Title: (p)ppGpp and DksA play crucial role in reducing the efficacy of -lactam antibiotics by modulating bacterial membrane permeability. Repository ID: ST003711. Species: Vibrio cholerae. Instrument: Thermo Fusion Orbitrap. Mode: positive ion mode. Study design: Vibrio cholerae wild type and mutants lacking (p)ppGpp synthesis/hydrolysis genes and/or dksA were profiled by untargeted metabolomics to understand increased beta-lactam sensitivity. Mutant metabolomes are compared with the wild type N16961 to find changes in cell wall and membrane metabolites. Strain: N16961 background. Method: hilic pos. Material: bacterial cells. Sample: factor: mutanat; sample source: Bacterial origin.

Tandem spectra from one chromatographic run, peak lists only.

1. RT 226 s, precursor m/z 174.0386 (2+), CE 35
50.1327 11
51.1810 10
56.4025 12
58.0654 14
58.1959 11
62.4383 12
96.6548 10
100.0764 92
132.0810 11
138.4800 10
174.0394 100
196.3282 13
205.0830 10
225.7440 10
231.7646 10
233.1742 10
234.1038 10
285.9056 13
336.4117 12

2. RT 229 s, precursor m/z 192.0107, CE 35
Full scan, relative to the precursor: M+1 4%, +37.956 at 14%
52.5902 93
55.1256 84
56.2853 94
77.1679 87
81.1434 90
110.7315 94
117.5566 100
137.8100 94
146.4708 93
153.2968 94
189.0914 91

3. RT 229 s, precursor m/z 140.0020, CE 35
68.4961 51
69.0340 100
73.5710 58
88.4931 56
103.3798 60

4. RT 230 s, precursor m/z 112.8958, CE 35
101.9840 28
112.8961 100

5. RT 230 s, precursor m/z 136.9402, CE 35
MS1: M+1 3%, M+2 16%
52.0687 51
81.0703 100
82.9015 61
100.9677 62
106.8499 55
119.0357 93

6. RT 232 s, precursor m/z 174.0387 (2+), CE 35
52.2899 8
55.0181 11
56.5166 8
59.1729 8
74.7185 9
96.4816 9
100.0762 77
100.2588 8
122.1595 10
130.8016 8
157.1340 9
162.6994 11
174.0393 100
241.6465 9

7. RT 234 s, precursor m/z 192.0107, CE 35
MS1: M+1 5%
78.9739 60
91.0546 100
169.9413 56
172.9420 61
185.1619 73

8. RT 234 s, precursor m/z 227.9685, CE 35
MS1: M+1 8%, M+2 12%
114.9066 99
151.8289 100
224.2383 86

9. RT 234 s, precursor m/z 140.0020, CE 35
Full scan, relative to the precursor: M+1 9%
69.0339 100
70.9939 85
74.9207 69
77.9459 69
123.0685 77

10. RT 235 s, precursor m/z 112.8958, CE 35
50.0556 35
81.9019 40
112.8962 100

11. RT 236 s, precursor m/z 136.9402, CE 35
71.0348 27
81.0701 34
117.9860 30
119.0357 100

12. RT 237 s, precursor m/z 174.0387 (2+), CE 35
64.0528 10
83.4130 11
85.3073 10
100.0762 79
115.9925 10
130.0694 10
174.0393 100
210.5166 10
215.3309 11
237.7587 12
271.2852 11
307.5036 11

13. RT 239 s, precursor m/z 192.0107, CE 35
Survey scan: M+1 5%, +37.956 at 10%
69.0164 100
88.9163 78
90.0020 86
91.0546 92
100.1130 96
119.8793 90

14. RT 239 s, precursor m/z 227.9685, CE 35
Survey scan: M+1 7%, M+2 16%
53.0920 86
55.7533 88
73.6551 78
78.9543 100
97.0672 87

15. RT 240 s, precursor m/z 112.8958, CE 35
60.0595 34
67.9716 40
112.8961 100

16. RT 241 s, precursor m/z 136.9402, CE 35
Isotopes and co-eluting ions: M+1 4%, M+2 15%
81.0704 86
85.0886 43
110.0355 60
119.0357 100
119.1538 42

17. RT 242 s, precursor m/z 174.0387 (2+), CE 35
50.9299 9
51.7931 9
57.3107 10
76.4286 12
87.0514 12
87.1661 11
93.5759 11
100.0763 100
107.9080 10
115.4217 11
118.0702 12
149.5323 11
154.3903 10
174.0396 52
201.7261 12
231.6414 11
310.2454 11

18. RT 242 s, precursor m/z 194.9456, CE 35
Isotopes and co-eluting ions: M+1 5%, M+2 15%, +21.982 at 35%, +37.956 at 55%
59.0495 81
64.0691 71
83.9943 72
84.9120 76
94.9298 89
113.9450 84
136.0482 100

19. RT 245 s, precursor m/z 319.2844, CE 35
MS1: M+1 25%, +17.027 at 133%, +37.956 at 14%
77.0096 15
91.9056 15
112.8962 100
113.0010 15
144.8509 15
208.2159 15
209.7812 15

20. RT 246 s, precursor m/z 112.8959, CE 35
65.0610 36
76.0250 36
95.0243 72
112.8960 100

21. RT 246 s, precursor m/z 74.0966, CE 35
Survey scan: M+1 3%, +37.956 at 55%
66.1768 6
74.0969 100

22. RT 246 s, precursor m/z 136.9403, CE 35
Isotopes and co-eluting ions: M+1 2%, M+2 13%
81.0702 67
92.0248 64
94.0404 50
95.0860 56
105.0231 38
110.0349 57
115.9188 37
119.0354 100

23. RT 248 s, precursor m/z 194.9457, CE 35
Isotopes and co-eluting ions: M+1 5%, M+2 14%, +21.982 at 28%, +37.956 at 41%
50.8957 100
110.8975 90
135.0442 90

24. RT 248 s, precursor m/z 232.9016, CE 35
57.0339 100
59.0495 37
209.0245 5
230.2755 6

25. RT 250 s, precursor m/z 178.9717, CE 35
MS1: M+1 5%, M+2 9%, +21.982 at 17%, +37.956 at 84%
50.1007 79
51.3108 95
51.7839 82
53.5301 77
61.5168 83
65.6529 71
69.4640 79
69.8527 72
71.8875 87
88.3120 88
88.6894 82
91.9654 87
92.4511 88
97.8444 82
108.5110 82
109.7538 84
145.7214 100
175.2618 83

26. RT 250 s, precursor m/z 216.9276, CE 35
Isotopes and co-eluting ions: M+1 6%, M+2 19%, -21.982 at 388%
66.9971 78
84.1122 100
84.9687 83
110.9481 84
136.1537 85
148.0765 80
151.0252 85

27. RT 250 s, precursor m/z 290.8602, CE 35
57.0338 75
75.0444 49
115.0759 37
169.1962 32
216.9286 100
257.0230 35

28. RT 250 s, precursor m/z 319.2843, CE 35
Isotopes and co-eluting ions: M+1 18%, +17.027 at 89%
70.0988 15
85.1019 17
91.0429 17
112.8963 100
184.9194 16
257.2371 18

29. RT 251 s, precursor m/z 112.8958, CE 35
87.1053 41
91.0056 43
91.1162 37
95.0641 47
112.8961 100

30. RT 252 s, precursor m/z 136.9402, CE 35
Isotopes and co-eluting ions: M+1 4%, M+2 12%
67.0294 51
81.0703 56
115.9832 49
119.0356 100
